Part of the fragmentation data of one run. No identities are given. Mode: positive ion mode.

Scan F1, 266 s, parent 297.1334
{"peakList": [[86.0970,37],[105.0703,36],[120.0812,49],[163.0391,37],[175.0874,51],[191.1066,42],[215.1065,36],[219.1013,36],[223.0602,40],[233.1172,51],[251.1275,40],[261.1132,57],[279.1225,75],[297.1329,100]]}

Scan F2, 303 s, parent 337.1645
{"peakList": [[81.0706,28],[86.0971,53],[93.0704,25],[105.0704,24],[107.0861,25],[109.0652,28],[165.0911,27],[245.0925,37],[255.1388,23],[273.1492,31],[301.1442,38],[319.1187,25],[319.1552,51],[337.1631,100]]}

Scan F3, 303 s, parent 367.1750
{"peakList": [[86.0970,45],[93.0704,26],[95.0497,26],[119.0859,26],[120.0811,39],[149.0964,32],[161.0961,28],[173.0963,33],[281.2013,49],[285.1490,52],[303.1596,36],[331.1541,40],[349.1652,29],[367.1734,100]]}

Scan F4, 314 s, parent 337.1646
{"peakList": [[86.0971,26],[93.0704,22],[105.0703,22],[109.0653,23],[119.0858,23],[137.0599,22],[213.1274,20],[255.1379,25],[273.1490,32],[283.1330,26],[301.1438,37],[319.1173,21],[319.1546,50],[337.1631,100]]}

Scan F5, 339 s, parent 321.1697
{"peakList": [[93.0705,19],[95.0498,19],[105.0704,21],[107.0860,20],[109.0652,20],[119.0859,21],[145.1012,18],[257.1531,21],[261.1490,25],[277.1429,21],[285.1494,24],[303.1242,26],[303.1598,50],[321.1693,100]]}

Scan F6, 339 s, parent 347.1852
{"peakList": [[93.0704,34],[107.0860,30],[119.0857,36],[145.1014,30],[149.0598,34],[157.1013,49],[191.0701,34],[203.1066,44],[269.1542,29],[283.1696,36],[311.1647,42],[329.1392,31],[329.1754,73],[347.1873,100]]}

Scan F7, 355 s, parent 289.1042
{"peakList": [[81.0705,4],[93.0704,5],[95.0861,5],[105.0703,4],[107.0860,5],[109.0652,5],[119.0860,5],[133.1011,4],[143.0857,3],[145.1013,5],[271.1050,4],[271.1364,5],[271.1753,6],[289.1057,100]]}

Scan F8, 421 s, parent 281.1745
{"peakList": [[81.0705,32],[93.0704,34],[95.0860,36],[105.0703,31],[107.0860,51],[109.1016,37],[111.0808,31],[119.0858,38],[123.0807,49],[133.1013,35],[239.1098,35],[245.1537,42],[263.1632,57],[281.1733,100]]}

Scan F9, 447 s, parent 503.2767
{"peakList": [[81.0705,85],[91.0549,65],[93.0704,87],[95.0861,85],[105.0704,75],[107.0860,81],[119.0859,100],[121.1015,60],[131.0857,70],[133.1013,64],[143.0857,63],[145.1014,73],[147.0805,78],[201.0683,60]]}

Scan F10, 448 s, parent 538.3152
{"peakList": [[95.0860,56],[109.1016,54],[119.0858,74],[133.1013,51],[189.0911,56],[189.1637,57],[201.0678,72],[207.1014,52],[207.1746,63],[243.1219,55],[279.0995,83],[413.2690,64],[431.2816,61],[538.3091,100]]}

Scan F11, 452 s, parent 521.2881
{"peakList": [[81.0705,69],[93.0704,71],[95.0861,71],[105.0703,65],[107.0859,60],[109.1015,63],[119.0858,100],[133.1014,72],[143.0856,67],[145.1013,64],[147.0805,66],[161.0961,54],[189.0912,62],[201.0681,64]]}

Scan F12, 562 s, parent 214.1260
{"peakList": [[102.0012,100],[214.1259,47]]}

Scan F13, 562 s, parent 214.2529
{"peakList": [[102.0012,100],[214.2527,38]]}

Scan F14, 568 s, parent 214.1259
{"peakList": [[102.0013,100],[214.1261,49]]}

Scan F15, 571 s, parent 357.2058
{"peakList": [[79.0548,22],[81.0705,26],[91.0547,25],[93.0704,27],[95.0860,24],[105.0703,28],[107.0860,20],[117.0701,23],[119.0858,21],[131.0857,28],[133.1013,21],[145.1013,21],[339.1960,22],[357.2050,100]]}

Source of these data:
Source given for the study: environmental samples
Instrument: Q Exactive
Study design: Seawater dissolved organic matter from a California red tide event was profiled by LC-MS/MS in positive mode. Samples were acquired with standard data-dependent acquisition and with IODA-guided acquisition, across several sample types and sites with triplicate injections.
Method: DDA acquisition, positive mode
Material: seawater dissolved organic matter
Study: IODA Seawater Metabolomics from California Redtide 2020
